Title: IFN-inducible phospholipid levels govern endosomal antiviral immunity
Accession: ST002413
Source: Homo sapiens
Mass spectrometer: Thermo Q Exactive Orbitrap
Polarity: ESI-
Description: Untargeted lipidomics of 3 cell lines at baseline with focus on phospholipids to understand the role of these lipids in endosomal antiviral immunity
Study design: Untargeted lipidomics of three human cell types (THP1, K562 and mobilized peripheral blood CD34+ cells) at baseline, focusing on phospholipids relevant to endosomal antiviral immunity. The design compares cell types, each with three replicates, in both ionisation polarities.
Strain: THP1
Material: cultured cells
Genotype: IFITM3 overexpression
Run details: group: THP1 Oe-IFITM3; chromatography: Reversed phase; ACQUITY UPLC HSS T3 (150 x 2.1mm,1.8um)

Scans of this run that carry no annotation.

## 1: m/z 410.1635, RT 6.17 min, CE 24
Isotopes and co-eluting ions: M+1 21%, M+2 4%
Abundant, >30%: 325.1852 326.1893. Less abundant, 10-30%: 410.1626 391.2365. Low abundance, <10%: 61.9870 327.1827 125.0973 303.3421 59.0124 162.0627 53.9249.

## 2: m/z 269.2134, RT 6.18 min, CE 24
Abundant, >30%: 269.2172 59.0124. Less abundant, 10-30%: 57.9782 230.7518 175.8468. Low abundance, <10%: 51.9922.

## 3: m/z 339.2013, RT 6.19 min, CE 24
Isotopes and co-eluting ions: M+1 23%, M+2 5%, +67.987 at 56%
Abundant, >30%: 339.2005. Low abundance, <10%: 337.1884 105.6168 141.4281 71.2959.

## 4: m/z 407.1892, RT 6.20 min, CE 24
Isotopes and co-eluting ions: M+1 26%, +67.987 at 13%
Abundant, >30%: 325.1858. Less abundant, 10-30%: 59.0124 326.1882. Low abundance, <10%: 251.9574 327.8885.

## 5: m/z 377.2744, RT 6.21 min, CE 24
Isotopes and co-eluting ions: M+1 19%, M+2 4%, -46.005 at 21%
Abundant, >30%: 188.1179 314.7659 80.9973 52.9310.

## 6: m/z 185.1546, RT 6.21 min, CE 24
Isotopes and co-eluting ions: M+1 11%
Abundant, >30%: 185.1543. Less abundant, 10-30%: 115.9196 159.0135 183.1394. Low abundance, <10%: 92.0739 141.0913 118.9255.

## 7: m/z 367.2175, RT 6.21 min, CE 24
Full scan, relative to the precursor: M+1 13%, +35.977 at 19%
Abundant, >30%: 367.2169. Less abundant, 10-30%: 113.1017 84.0265 92.0750 139.0600 90.0539 127.8649 57.9438.

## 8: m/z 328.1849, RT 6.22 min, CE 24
Abundant, >30%: 326.1886. Low abundance, <10%: 328.1858 184.0157.

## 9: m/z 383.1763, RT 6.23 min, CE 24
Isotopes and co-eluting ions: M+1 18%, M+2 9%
Abundant, >30%: 59.0125 323.1530 325.1836. Less abundant, 10-30%: 129.1085 348.8315 292.7801 235.1735 141.8400 51.0559 68.9745.

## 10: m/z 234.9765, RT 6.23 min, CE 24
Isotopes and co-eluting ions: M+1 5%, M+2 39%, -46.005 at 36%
Abundant, >30%: 59.0125. Low abundance, <10%: 191.9839 207.9520 234.9767 233.1552 208.9494.

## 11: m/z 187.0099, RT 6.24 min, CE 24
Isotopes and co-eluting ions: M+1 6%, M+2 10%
Abundant, >30%: 185.1544 159.0147 185.1185 59.0124. Less abundant, 10-30%: 115.9196 187.0108 136.8703 125.0956 74.0133 67.9574 72.9644.

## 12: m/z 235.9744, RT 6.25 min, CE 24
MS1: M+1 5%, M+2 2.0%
Abundant, >30%: 59.0125. Low abundance, <10%: 191.9837 207.9522.

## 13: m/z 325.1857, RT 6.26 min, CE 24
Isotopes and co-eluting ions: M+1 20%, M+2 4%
Abundant, >30%: 325.1852. Low abundance, <10%: 183.0124.

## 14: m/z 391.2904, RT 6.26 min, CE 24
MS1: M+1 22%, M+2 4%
Abundant, >30%: 59.0126. Low abundance, <10%: 94.0229 79.4267 60.0158 58.2621 89.7643 75.4429 50.1484.

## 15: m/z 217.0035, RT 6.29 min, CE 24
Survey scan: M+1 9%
Abundant, >30%: 59.0125 174.9919 217.0031. Low abundance, <10%: 116.9277 61.9871 167.9475 89.0752.

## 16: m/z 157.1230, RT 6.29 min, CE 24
Abundant, >30%: 157.1227 115.9197. Less abundant, 10-30%: 113.9251 100.9325 59.0124. Low abundance, <10%: 113.0961 98.9380 97.0641 57.9742.

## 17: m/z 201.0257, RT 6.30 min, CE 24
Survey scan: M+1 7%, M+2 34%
Abundant, >30%: 59.0125 199.1704 116.9275. Less abundant, 10-30%: 199.1341 201.0251. Low abundance, <10%: 186.1714 103.8789 55.9343 57.0355.

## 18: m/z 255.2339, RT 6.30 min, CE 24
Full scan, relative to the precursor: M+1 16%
Abundant, >30%: 255.2335. Low abundance, <10%: 253.2176.

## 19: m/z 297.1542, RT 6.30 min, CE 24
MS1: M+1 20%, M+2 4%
Abundant, >30%: 297.1537. Low abundance, <10%: 183.0120 92.0741 61.9870 184.9627 54.9667 56.9890.

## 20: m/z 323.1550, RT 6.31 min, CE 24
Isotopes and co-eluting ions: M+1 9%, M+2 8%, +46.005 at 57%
Abundant, >30%: 323.1576 191.0560 303.7644 79.9690. Less abundant, 10-30%: 119.9969 55.9726 94.9768.

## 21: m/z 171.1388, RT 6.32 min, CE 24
Abundant, >30%: 171.1384 127.1119. Less abundant, 10-30%: 89.0231 153.0911 71.0489. Low abundance, <10%: 92.0744 154.9466.

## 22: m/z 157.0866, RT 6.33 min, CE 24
Abundant, >30%: 115.9197 157.0868. Less abundant, 10-30%: 100.9325 113.9250 113.0962. Low abundance, <10%: 59.0122 57.9742 116.9274 99.9245 98.9381 92.0770 139.0756 71.0057.

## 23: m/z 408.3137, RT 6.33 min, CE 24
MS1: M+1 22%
Abundant, >30%: 59.0124 325.1837 92.0744. Less abundant, 10-30%: 142.8784 268.8651 191.1296 94.8726 54.9027.

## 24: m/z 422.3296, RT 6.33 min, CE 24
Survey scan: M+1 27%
Abundant, >30%: 59.0125. Less abundant, 10-30%: 92.0748. Low abundance, <10%: 168.1744 212.0433 172.1444 82.0015 57.0362.

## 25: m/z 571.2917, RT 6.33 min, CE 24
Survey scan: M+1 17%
Abundant, >30%: 571.2961 381.3365 140.8876 303.7847 139.1126 100.8559.

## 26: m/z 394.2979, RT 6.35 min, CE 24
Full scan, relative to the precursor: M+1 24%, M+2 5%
Abundant, >30%: 59.0125 325.1853. Less abundant, 10-30%: 311.1685 348.8082 61.9870.

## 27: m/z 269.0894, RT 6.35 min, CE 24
Abundant, >30%: 59.0125 267.2333. Less abundant, 10-30%: 209.0688 95.9690.

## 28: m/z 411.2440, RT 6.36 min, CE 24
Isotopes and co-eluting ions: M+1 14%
Abundant, >30%: 411.2432 325.1838 364.9219. Less abundant, 10-30%: 140.8907 119.1568 109.0541 52.9468.

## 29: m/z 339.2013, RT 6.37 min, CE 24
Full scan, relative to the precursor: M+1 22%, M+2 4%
Abundant, >30%: 339.2007. Low abundance, <10%: 204.8485 92.2853 96.7864 69.4545 57.6749.

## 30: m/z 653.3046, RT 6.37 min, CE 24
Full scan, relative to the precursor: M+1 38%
Abundant, >30%: 653.3031. Less abundant, 10-30%: 78.9576 290.8464 58.0238.

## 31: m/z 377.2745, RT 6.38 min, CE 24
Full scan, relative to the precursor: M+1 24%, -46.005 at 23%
Abundant, >30%: 253.5629 236.4989 120.4843 236.8062 91.0744 91.3315 59.5397 82.3680 71.5593 50.0908 50.5987.

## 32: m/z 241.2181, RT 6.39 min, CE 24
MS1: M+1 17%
Abundant, >30%: 241.2176. Low abundance, <10%: 61.9870 197.1549 59.0124.

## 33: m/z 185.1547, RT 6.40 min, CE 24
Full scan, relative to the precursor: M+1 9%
Abundant, >30%: 185.1541. Less abundant, 10-30%: 115.9195 159.0147 183.1398 141.0918 158.0491. Low abundance, <10%: 94.9349 148.8284.

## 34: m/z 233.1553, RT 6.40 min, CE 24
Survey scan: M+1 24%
Abundant, >30%: 59.0125. Low abundance, <10%: 191.9834 233.1548 207.9522 175.9619.

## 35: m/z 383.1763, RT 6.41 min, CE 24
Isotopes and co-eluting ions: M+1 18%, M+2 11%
Abundant, >30%: 59.0125 323.1541. Less abundant, 10-30%: 92.0724 325.1862 293.7954 237.8875 120.8819 91.9331 123.0133.

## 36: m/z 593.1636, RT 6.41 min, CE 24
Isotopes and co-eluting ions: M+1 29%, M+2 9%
Abundant, >30%: 593.1586 315.3500 208.9160. Less abundant, 10-30%: 413.4609 68.9466 53.0229.

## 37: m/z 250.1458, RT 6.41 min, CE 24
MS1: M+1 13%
Abundant, >30%: 250.1446 248.0809. Less abundant, 10-30%: 73.9789 61.9870 144.8873.

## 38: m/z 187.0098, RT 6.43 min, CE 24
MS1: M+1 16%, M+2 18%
Abundant, >30%: 185.1542 159.0143 59.0124 185.1178. Less abundant, 10-30%: 115.9201 160.0166 92.0729 125.0965 146.1578 110.1099 119.9443 72.9078 55.0046.

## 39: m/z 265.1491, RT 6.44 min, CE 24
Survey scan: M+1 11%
Abundant, >30%: 265.1497. Less abundant, 10-30%: 126.5304 105.6724 60.0458 61.8599.

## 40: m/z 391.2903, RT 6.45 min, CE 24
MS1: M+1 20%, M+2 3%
Abundant, >30%: 59.0125. Low abundance, <10%: 307.2682 107.7579 97.6354 143.2084 72.7288 89.6802 72.6352 59.4357 76.8622 79.4409.

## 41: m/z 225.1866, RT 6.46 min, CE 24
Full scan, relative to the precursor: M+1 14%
Abundant, >30%: 225.1858. Less abundant, 10-30%: 61.9870 59.0124. Low abundance, <10%: 135.0150 67.0849.

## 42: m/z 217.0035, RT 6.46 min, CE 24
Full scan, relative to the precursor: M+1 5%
Abundant, >30%: 59.0125 174.9919 217.0036. Less abundant, 10-30%: 215.0095 61.9869. Low abundance, <10%: 61.0354 73.0335 91.8754 66.8919.

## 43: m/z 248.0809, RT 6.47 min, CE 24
Abundant, >30%: 248.0810. Less abundant, 10-30%: 135.0356 90.0844 97.0132.

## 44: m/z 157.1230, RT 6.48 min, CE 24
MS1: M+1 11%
Abundant, >30%: 157.1228 115.9196 100.9324. Less abundant, 10-30%: 113.9250 59.0125 113.0960. Low abundance, <10%: 57.9743 116.9275 92.0758 98.9382 113.0598 97.0647 58.0284 85.0644.

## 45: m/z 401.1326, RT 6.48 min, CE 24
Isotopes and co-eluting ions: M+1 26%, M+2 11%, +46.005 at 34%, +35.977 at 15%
Abundant, >30%: 269.0349. Less abundant, 10-30%: 364.6700 262.9330 251.0421.

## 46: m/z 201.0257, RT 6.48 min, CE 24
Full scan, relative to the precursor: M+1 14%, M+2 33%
Abundant, >30%: 199.1700 59.0126 116.9277. Less abundant, 10-30%: 201.0253 199.1344 61.9869. Low abundance, <10%: 58.0314 96.8721 82.9273 68.8972.

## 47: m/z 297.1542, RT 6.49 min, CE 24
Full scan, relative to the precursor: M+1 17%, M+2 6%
Abundant, >30%: 297.1536. Low abundance, <10%: 92.0743 274.2892 295.2255 108.9061.

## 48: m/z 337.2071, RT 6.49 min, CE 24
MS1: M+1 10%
Abundant, >30%: 337.2085. Less abundant, 10-30%: 195.9226 324.2387. Low abundance, <10%: 78.0584.

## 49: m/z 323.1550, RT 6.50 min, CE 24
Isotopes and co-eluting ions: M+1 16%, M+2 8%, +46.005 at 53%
Abundant, >30%: 323.1559. Less abundant, 10-30%: 111.7490 241.1334 79.1214 93.8156 89.3565 75.9916.

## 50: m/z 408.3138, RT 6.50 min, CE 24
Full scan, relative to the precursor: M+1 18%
Abundant, >30%: 325.1854 59.0126 339.2004 60.0650 77.9942.

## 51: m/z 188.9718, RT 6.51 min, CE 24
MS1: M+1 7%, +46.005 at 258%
Abundant, >30%: 160.9766 159.0139. Less abundant, 10-30%: 59.0125 61.9870 182.2308 158.1323 187.1335.

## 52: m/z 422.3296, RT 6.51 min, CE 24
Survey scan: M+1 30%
Abundant, >30%: 59.0124 339.2056. Less abundant, 10-30%: 232.9592 54.0624.

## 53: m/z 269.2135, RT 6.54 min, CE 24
Abundant, >30%: 269.2174 59.0125. Less abundant, 10-30%: 237.8735 130.8917 267.2306 213.7772. Low abundance, <10%: 54.0639.

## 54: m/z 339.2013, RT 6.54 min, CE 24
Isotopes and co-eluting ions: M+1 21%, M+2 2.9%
Abundant, >30%: 339.2009. Less abundant, 10-30%: 337.2067. Low abundance, <10%: 96.9586 211.9192 69.0217 234.2861 57.0073.

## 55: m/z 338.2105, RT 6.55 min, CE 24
Abundant, >30%: 338.2108. Less abundant, 10-30%: 96.9589. Low abundance, <10%: 104.9953 71.0499 52.0125.

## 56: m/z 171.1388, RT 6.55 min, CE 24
Abundant, >30%: 171.1384 127.1117. Less abundant, 10-30%: 89.0233 127.0753 154.9466 168.9880 169.0863 83.0238. Low abundance, <10%: 125.0966 102.9009 66.9436.

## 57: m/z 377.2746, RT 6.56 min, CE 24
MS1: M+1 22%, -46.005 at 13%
Abundant, >30%: 182.5654 131.1823 53.2692 52.1609 101.7017 74.7069 58.5185.

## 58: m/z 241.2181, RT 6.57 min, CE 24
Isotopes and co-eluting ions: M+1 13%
Abundant, >30%: 241.2175. Low abundance, <10%: 59.0125 61.9869 97.8721 147.0105 118.9948 62.9520.

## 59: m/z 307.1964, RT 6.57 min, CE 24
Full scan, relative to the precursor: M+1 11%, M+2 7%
Abundant, >30%: 307.1956. Low abundance, <10%: 117.0836 265.0055 146.9725 52.9702.

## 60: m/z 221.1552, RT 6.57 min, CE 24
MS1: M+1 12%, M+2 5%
Abundant, >30%: 221.1545 177.9683 59.0124. Less abundant, 10-30%: 174.9539 90.9326 127.8673. Low abundance, <10%: 149.9468 74.9213 61.9870 74.0771.
